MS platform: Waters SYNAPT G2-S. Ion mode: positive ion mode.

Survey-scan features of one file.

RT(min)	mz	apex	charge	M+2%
3.50	168.102	8.1e2	-	-
3.50	234.044	7.7e2	-	-
3.50	106.065	7.6e2	-	-
3.50	186.091	7.5e2	-	-
3.50	360.065	7.1e2	-	-
3.50	122.097	6.2e2	-	-
3.50	181.086	5.3e2	-	-
3.50	188.106	4.9e2	-	-
3.53	162.022	2.3e3	-	-
3.53	205.086	1.0e3	-	-
3.53	195.100	7.5e2	-	-
3.53	342.229	5.9e2	-	-
3.53	191.108	4.6e2	-	-
3.55	215.128	1.0e3	-	-
3.55	354.137	9.1e2	-	-
3.55	385.183	8.6e2	-	-
3.55	197.117	7.5e2	-	-
3.55	413.140	6.6e2	-	-
3.55	237.110	4.9e2	-	-
3.56	271.060	4.4e3	1	-
3.56	256.154	2.7e3	-	-
3.56	154.087	1.2e3	-	-
3.56	188.074	1.2e3	-	-
3.56	238.143	1.2e3	-	-
3.56	541.095	9.2e2	-	-
3.56	383.168	7.6e2	-	-
3.56	121.101	5.7e2	-	-
3.56	169.122	4.2e2	-	-
3.56	411.189	4.1e2	-	-
3.58	133.102	3.5e3	1	-
3.58	211.169	3.0e3	-	-
3.58	278.137	2.6e3	-	-
3.58	193.159	2.6e3	1	-
3.58	425.150	2.3e3	-	-
3.58	119.086	1.6e3	-	-
3.58	369.191	1.5e3	-	-
3.58	387.201	1.5e3	-	-
3.58	374.254	1.1e3	1	-
3.58	181.122	7.6e2	-	-
3.58	385.147	6.3e2	-	-
3.58	233.150	5.7e2	-	-
3.58	135.117	5.6e2	-	-
3.58	213.077	4.8e2	-	-
3.60	153.091	1.0e3	-	-
3.60	344.197	9.7e2	-	-
3.60	223.093	7.4e2	-	-
3.60	125.096	4.6e2	-	-
3.60	343.165	4.4e2	-	-
3.60	301.162	4.2e2	-	-
3.61	294.131	3.2e3	1	-
3.61	254.139	2.5e3	1	-
3.61	179.107	2.4e3	-	-
3.61	308.147	1.8e3	-	-
3.61	272.149	1.5e3	1	-
3.61	151.112	1.2e3	-	-
3.61	268.154	7.8e2	-	-
3.61	207.066	6.5e2	-	-
3.61	310.099	5.7e2	-	-
3.63	372.969	1.1e3	1	-
3.63	461.107	4.7e2	-	-
3.63	175.112	4.4e2	-	-
3.63	107.049	4.2e2	-	-
3.65	372.238	4.4e3	1	-
3.65	165.055	7.4e2	-	-
3.67	357.004	1.3e3	-	-
3.67	376.213	6.1e2	-	-
3.68	351.017	2.4e3	1	-
3.68	513.138	8.0e2	-	-
3.68	416.265	7.1e2	-	-
3.68	328.210	6.6e2	-	-
3.72	281.150	4.2e3	-	-
3.72	239.140	1.4e3	-	-
3.72	176.108	1.0e3	-	-
3.72	134.097	9.2e2	-	-
3.72	337.018	6.8e2	-	-
3.72	221.128	6.7e2	-	-
3.72	221.118	4.7e2	-	-
3.72	289.106	4.6e2	-	-
3.73	253.156	3.6e3	-	-
3.73	267.120	2.9e3	1	-
3.73	249.147	2.4e3	-	-
3.73	463.218	1.5e3	-	-
3.73	323.184	1.1e3	-	-
3.73	148.113	8.3e2	-	-
3.73	297.168	7.7e2	-	-
3.73	211.144	4.4e2	-	-
3.73	173.133	4.1e2	-	-
3.75	293.135	6.8e3	1	-
3.75	135.117	5.5e3	-	-
3.75	153.128	4.6e3	-	-
3.75	495.237	4.1e3	-	-
3.75	195.138	3.8e3	1	-
3.75	206.154	3.6e3	-	-
3.75	235.133	3.3e3	-	-
3.75	118.050	2.6e3	-	-
3.75	133.102	1.9e3	-	-
3.75	253.142	1.6e3	-	-
3.75	159.117	1.5e3	-	-
3.75	181.086	1.5e3	-	-
3.75	182.083	1.3e3	-	-
3.75	314.135	1.2e3	-	-
3.75	151.112	1.1e3	-	-
3.75	224.165	1.1e3	-	-
3.75	217.123	1.0e3	-	-
3.75	135.081	7.7e2	-	-
3.75	107.086	7.5e2	-	-
3.75	309.110	7.3e2	-	-
3.75	193.123	7.2e2	-	-
3.75	189.128	7.0e2	-	-
3.75	207.138	7.0e2	-	-
3.75	195.100	6.2e2	-	-
3.75	113.987	5.5e2	-	-
3.75	301.073	5.3e2	-	-
3.75	251.125	5.0e2	-	-
3.75	121.101	5.0e2	-	-
3.75	379.161	4.1e2	-	-
3.75	131.086	4.0e2	-	-
3.77	299.055	8.1e3	1	-
3.77	413.196	7.2e3	1	-
3.77	149.132	3.4e3	-	-
3.77	226.075	2.6e3	-	-
3.77	399.206	2.4e3	-	-
3.77	311.143	2.0e3	-	-
3.77	188.128	1.9e3	-	-
3.77	232.092	1.6e3	-	-
3.77	291.120	1.3e3	-	-
3.77	308.117	1.2e3	-	-
3.77	286.108	1.1e3	-	-
3.77	301.108	9.7e2	-	-
3.77	278.135	7.7e2	-	-
3.77	273.111	7.7e2	-	-
3.77	228.091	6.7e2	-	-
3.77	194.136	6.5e2	-	-
3.77	560.091	4.8e2	-	-
3.77	147.081	4.5e2	-	-
3.77	418.278	4.1e2	-	-
3.77	151.076	4.0e2	-	-
3.80	209.117	2.1e3	-	-
3.80	235.095	1.2e3	-	-
3.80	411.163	9.7e2	-	-
3.80	407.165	6.3e2	-	-
3.80	251.128	5.6e2	-	-
3.80	293.042	5.1e2	-	-
3.81	507.113	5.1e3	1	-
3.81	331.081	1.8e3	-	-
3.81	163.112	7.9e2	-	-
3.81	191.143	7.8e2	-	-
3.81	216.138	6.6e2	-	-
3.81	209.155	5.6e2	-	-
3.83	203.110	5.7e3	1	-
3.83	125.097	3.8e3	-	-
3.83	220.137	2.0e3	-	-
3.83	143.107	1.3e3	-	-
3.83	374.253	6.6e2	-	-
3.83	527.050	6.3e2	-	-
3.83	372.971	5.6e2	-	-
3.83	326.196	5.1e2	-	-
3.85	251.165	1.4e3	-	-
3.85	156.066	6.7e2	-	-
3.87	249.073	7.5e3	1	-
3.87	167.070	6.1e3	1	-
3.87	121.065	4.1e3	-	-
3.87	291.157	2.1e3	-	-
3.87	249.146	1.0e3	-	-
3.87	233.153	9.2e2	-	-
3.87	265.038	7.1e2	-	-
3.87	473.232	4.5e2	-	-
3.88	265.143	2.4e3	-	-
3.88	247.133	2.2e3	-	-
3.88	293.136	1.7e3	-	-
3.88	477.103	9.9e2	-	-
3.88	219.138	9.3e2	-	-
3.88	201.127	7.7e2	-	-
3.88	288.121	4.7e2	-	-
3.90	266.139	2.3e3	1	-
3.90	376.270	1.9e3	-	-
3.90	263.128	1.7e3	-	-
3.90	245.116	1.0e3	-	-
3.90	582.218	1.0e3	-	-
3.90	306.132	8.1e2	-	-
3.90	149.097	8.0e2	-	-
3.90	139.076	7.6e2	-	-
3.90	538.229	5.9e2	-	-
3.90	223.169	5.6e2	-	-
3.90	398.252	4.8e2	-	-
3.90	229.124	4.3e2	-	-
3.92	416.265	1.0e3	1	-
3.93	516.248	1.9e3	1	-
3.93	357.089	6.2e2	-	-
3.93	344.244	4.7e2	-	-
3.93	266.107	4.6e2	-	-
3.93	517.248	4.1e2	-	-
3.95	395.162	8.7e2	-	-
3.95	357.213	5.1e2	-	-
3.97	395.166	6.3e2	-	-
3.99	249.147	1.1e3	-	-
3.99	347.234	8.1e2	-	-
3.99	137.061	6.3e2	-	-
3.99	256.066	5.2e2	-	-
4.02	164.107	2.6e3	-	-
4.02	272.059	1.9e3	-	-
4.02	295.151	7.7e2	1	-
4.02	379.214	5.9e2	-	-
4.02	130.050	5.1e2	-	-
4.04	248.089	1.2e3	-	-
4.04	325.144	9.5e2	-	-
4.04	166.087	7.3e2	-	-
4.04	295.188	6.4e2	-	-
4.04	371.204	4.9e2	-	-
4.04	285.151	4.6e2	-	-
4.04	141.959	4.6e2	-	-
4.04	311.181	4.1e2	-	-
4.07	264.121	5.4e3	-	-
4.07	392.227	4.3e3	-	-
4.07	135.117	4.2e3	-	-
4.07	325.176	3.7e3	-	-
4.07	413.155	2.8e3	-	-
4.07	177.128	1.7e3	1	-
4.07	347.158	1.5e3	-	-
4.07	224.128	1.4e3	-	-
4.07	149.133	1.2e3	-	-
4.07	121.101	9.9e2	-	-
4.07	375.202	8.5e2	-	-
4.07	133.101	8.4e2	-	-
4.07	457.205	8.3e2	-	-
4.07	280.094	7.4e2	-	-
4.07	107.086	7.3e2	-	-
4.07	428.139	7.2e2	-	-
4.07	247.134	6.4e2	-	-
4.07	381.150	5.2e2	-	-
4.07	125.060	5.2e2	-	-
4.07	159.118	5.2e2	-	-
4.07	311.185	4.6e2	-	-
4.07	153.128	4.6e2	-	-
4.07	429.119	4.6e2	-	-
4.07	205.122	4.4e2	-	-
4.07	473.178	4.4e2	-	-
4.07	118.065	4.0e2	-	-
4.08	349.126	1.9e3	-	-
4.08	265.143	1.5e3	1	-
4.08	449.178	1.3e3	-	-
4.08	258.170	1.3e3	-	-
4.08	444.222	1.3e3	-	-
4.08	267.121	1.0e3	-	-
4.08	249.112	8.8e2	-	-
4.08	280.152	7.8e2	-	-
4.08	223.169	7.8e2	-	-
4.08	137.097	6.7e2	-	-
4.08	223.094	6.4e2	-	-
4.08	223.132	6.4e2	-	-
4.08	309.167	5.9e2	-	-
4.08	297.167	5.2e2	-	-
4.08	426.176	4.3e2	-	-
4.08	151.076	4.3e2	-	-
4.10	165.055	1.9e3	-	-
4.10	463.086	1.4e3	-	-
4.10	207.066	1.4e3	-	-
4.10	149.098	1.0e3	-	-
4.10	165.091	7.9e2	-	-
4.10	239.059	7.4e2	-	-
4.10	287.054	5.3e2	-	-
4.10	251.126	4.8e2	-	-
4.12	347.113	1.1e3	-	-
4.12	131.087	5.1e2	-	-
4.13	261.112	1.5e3	1	-
4.13	459.091	1.3e3	-	-
4.13	243.101	1.1e3	-	-
4.13	270.170	6.2e2	-	-
4.13	252.159	5.9e2	-	-
4.15	309.087	2.1e3	1	-
4.15	485.119	2.0e3	1	-
4.17	325.151	2.1e3	-	-
4.17	308.148	1.6e3	-	-
4.17	229.123	1.5e3	-	-
4.17	268.155	1.0e3	-	-
4.17	411.199	4.9e2	-	-
4.17	125.986	4.5e2	-	-
4.17	286.238	4.5e2	-	-
4.19	240.160	8.4e2	-	-
4.19	220.170	7.9e2	-	-
4.19	341.244	7.3e2	-	-
4.19	149.060	6.2e2	-	-
4.19	194.118	5.2e2	-	-
4.19	249.148	4.5e2	-	-
4.20	233.078	1.2e3	-	-
4.20	147.117	6.3e2	-	-
4.20	151.112	4.9e2	-	-
4.22	171.150	4.4e2	-	-
4.24	251.162	2.6e3	1	-
4.24	106.066	6.6e2	-	-
4.24	196.955	4.8e2	-	-
4.24	175.148	4.0e2	-	-
4.27	372.238	1.7e3	1	-
4.27	198.113	5.7e2	-	-
4.27	152.107	4.3e2	-	-
4.29	240.102	1.2e3	-	-
4.29	116.976	5.2e2	-	-
4.31	191.143	1.9e3	-	-
4.31	485.190	1.2e3	-	-
4.31	309.160	9.7e2	1	-
4.31	173.132	7.3e2	-	-
4.31	297.146	5.9e2	-	-
4.33	407.167	1.8e3	1	-
4.33	394.221	7.8e2	-	-
4.33	301.073	7.6e2	-	-
4.33	209.154	6.5e2	-	-
4.33	367.173	5.6e2	-	-
4.33	136.922	4.5e2	-	-
4.33	423.139	4.5e2	-	-
4.33	231.137	4.4e2	-	-
4.35	237.147	2.5e3	1	-
4.35	308.147	1.4e3	-	-
4.35	286.164	6.1e2	-	-
4.35	417.155	5.3e2	-	-
4.35	442.090	4.8e2	-	-
4.35	254.138	4.5e2	-	-
4.35	476.192	4.4e2	-	-
4.35	193.122	4.1e2	-	-
4.37	268.154	1.1e3	1	-
4.37	527.048	8.9e2	-	-
4.37	462.232	6.7e2	-	-
4.37	207.101	6.4e2	-	-
4.37	235.134	5.2e2	-	-
4.37	250.144	4.9e2	-	-
4.37	195.137	4.0e2	-	-
4.39	281.118	1.1e3	-	-
4.39	286.108	5.7e2	-	-
4.40	299.128	2.2e3	1	-
4.40	379.136	1.5e3	1	-
4.40	226.076	6.7e2	-	-
4.40	232.093	5.5e2	-	-
4.42	275.091	6.8e2	-	-
4.42	151.112	6.5e2	-	-
4.44	299.055	6.4e3	1	-
4.44	152.108	4.0e2	-	-
4.49	531.104	1.1e3	-	-
4.49	239.059	8.9e2	-	-
4.49	199.075	7.8e2	-	-
4.49	165.021	6.1e2	-	-
4.51	325.212	2.4e3	1	-
4.51	458.201	1.6e3	-	-
4.51	364.139	1.6e3	1	-
4.51	265.142	1.1e3	-	-
4.51	339.017	8.7e2	-	-
4.51	227.071	7.0e2	-	-
4.51	236.110	7.0e2	-	-
4.51	113.964	6.9e2	-	-
4.51	293.020	6.8e2	-	-
4.51	188.107	6.7e2	-	-
4.51	156.015	6.5e2	-	-
4.51	147.010	6.3e2	-	-
4.51	396.111	6.2e2	-	-
4.51	223.094	5.5e2	-	-
4.51	463.157	5.2e2	-	-
4.51	173.083	4.7e2	-	-
4.51	413.266	4.6e2	-	-
4.51	237.054	4.1e2	-	-
4.52	412.142	5.4e3	1	7
4.52	299.128	2.5e3	1	-
4.52	390.121	2.2e3	1	-
4.52	197.063	1.1e3	-	-
4.52	281.117	9.9e2	-	-
4.52	395.076	9.4e2	-	-
4.52	497.142	6.1e2	-	-
4.52	121.065	5.6e2	-	-
4.52	492.185	5.0e2	-	-
4.52	433.126	4.2e2	-	-
4.54	372.238	7.0e2	-	-
4.54	267.156	4.0e2	-	-
4.56	257.081	9.1e2	-	-
4.56	195.101	4.4e2	-	-
4.58	353.066	5.9e2	-	-
4.60	267.121	8.6e2	-	-
4.60	121.102	4.1e2	-	-
4.62	406.185	2.2e3	-	-
4.62	226.144	1.3e3	-	-
4.62	266.138	7.6e2	-	-
4.62	232.990	5.5e2	-	-
4.62	163.112	4.3e2	-	-
4.64	232.180	5.8e2	-	-
4.64	272.150	4.8e2	-	-
4.64	237.150	4.8e2	-	-
4.64	390.154	4.1e2	-	-
4.66	150.091	1.3e3	-	-
4.66	168.103	4.5e2	-	-
4.67	253.178	1.3e3	1	-
4.69	285.075	2.5e3	1	-
4.69	144.992	8.5e2	-	-
4.71	269.081	5.3e3	1	-
4.71	102.013	4.5e2	-	-
4.72	200.128	4.6e3	1	-
4.72	447.092	1.2e3	1	-
4.72	222.110	7.5e2	-	-
4.72	467.094	7.0e2	-	-
4.72	175.148	6.3e2	-	-
4.72	409.182	4.3e2	-	-
4.72	233.152	4.0e2	-	-
4.74	192.047	9.6e2	-	-
4.74	343.222	6.5e2	-	-
4.74	193.158	6.2e2	-	-
